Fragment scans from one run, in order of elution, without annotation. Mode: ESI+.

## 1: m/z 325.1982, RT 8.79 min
100.1153 10
135.0817 13
137.0619 9
141.0939 9
267.1626 12
296.3109 11
305.1318 12
306.2648 9
307.1944 11
317.2430 12
322.9689 9
323.1511 10
323.1848 13
325.2005 100

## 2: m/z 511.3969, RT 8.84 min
99.1175 10
157.1058 10
182.1096 9
185.1669 9
195.1272 9
196.1197 10
199.0816 9
212.1357 11
259.2108 9
322.2516 10
382.8426 9
470.3844 9
491.4380 9
511.3969 100

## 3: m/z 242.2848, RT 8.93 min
107.0907 10
113.0971 5
123.0879 11
155.1112 5
156.1230 8
165.0903 10
167.1091 6
179.9750 5
183.1355 6
184.1402 9
196.0693 8
200.9960 7
207.1400 5
242.2861 100

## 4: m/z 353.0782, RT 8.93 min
90.9753 21
115.0738 17
151.0948 30
152.1031 21
168.0020 17
209.0850 18
267.0164 18
275.0602 17
333.2049 34
334.3023 23
351.1250 17
351.1818 18
351.2168 100
353.0808 24

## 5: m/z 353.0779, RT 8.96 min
89.0577 25
99.1172 23
129.0714 24
133.0825 23
150.0043 38
190.1112 25
211.0988 28
223.1091 27
225.1805 24
289.7501 30
305.2043 23
334.3018 36
351.2184 95
353.0775 100

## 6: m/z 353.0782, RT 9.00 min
87.0468 14
151.0969 15
152.0906 13
158.9645 17
164.0954 17
193.0495 14
203.9173 14
250.1408 13
291.1592 16
295.1378 14
335.1593 20
351.1779 41
351.2129 100
353.0818 25

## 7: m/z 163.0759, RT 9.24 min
93.9771 19
95.0593 7
105.0343 63
135.0911 21
148.0900 18
163.0734 100

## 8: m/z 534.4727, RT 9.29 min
171.1403 40
172.1425 8
199.1708 11
281.2946 17
282.2802 100
283.2864 25
299.3092 20
337.1046 16
338.1050 9
517.4481 9
518.4493 7
531.3865 21
532.3975 11
534.4759 27

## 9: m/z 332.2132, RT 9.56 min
79.9181 2
82.9815 2
105.0532 11
106.0560 2
117.1071 1
148.8567 2
149.0887 100
150.0915 13
151.0924 1
203.0999 2
209.1563 2
237.1654 1
279.2596 2
313.2650 1

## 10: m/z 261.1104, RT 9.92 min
87.0433 10
109.0663 8
124.0845 9
124.9007 8
189.0932 11
190.1388 14
192.1450 11
202.1050 10
207.1407 9
219.1278 11
221.1836 12
248.8978 11
252.2711 9
261.1118 100

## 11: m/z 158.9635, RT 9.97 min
88.9301 21
89.9416 21
90.9472 20
97.9677 31
97.9844 21
110.0211 23
113.9639 49
116.9750 36
123.0215 24
131.0845 20
131.9753 47
135.9608 21
141.9565 100
148.9792 33

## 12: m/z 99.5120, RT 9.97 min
87.0036 100
88.0018 68
88.0195 36
88.9995 32
93.9459 24
96.0091 21
97.0085 84
97.0242 38
98.0080 32

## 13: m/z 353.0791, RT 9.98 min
119.0828 25
160.9860 25
167.8575 25
205.8466 31
205.9949 25
208.9120 29
230.8837 26
231.1344 25
292.1915 27
302.8925 26
331.2036 29
351.2187 49
351.2587 39
353.0798 100

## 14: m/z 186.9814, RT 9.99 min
86.1018 34
100.9663 33
101.9594 33
114.9564 47
115.9573 35
117.9590 71
117.9747 49
120.9797 45
134.9637 41
135.9691 49
145.9555 100
164.0752 33
179.9801 36
181.9760 36

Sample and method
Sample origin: Homo sapiens
MS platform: maXis
Preparation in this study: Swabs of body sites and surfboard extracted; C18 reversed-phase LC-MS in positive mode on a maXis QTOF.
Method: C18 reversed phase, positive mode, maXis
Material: skin swab: Hand
Study: Surferbiome Ireland
Tags: surfer, american gut
Repository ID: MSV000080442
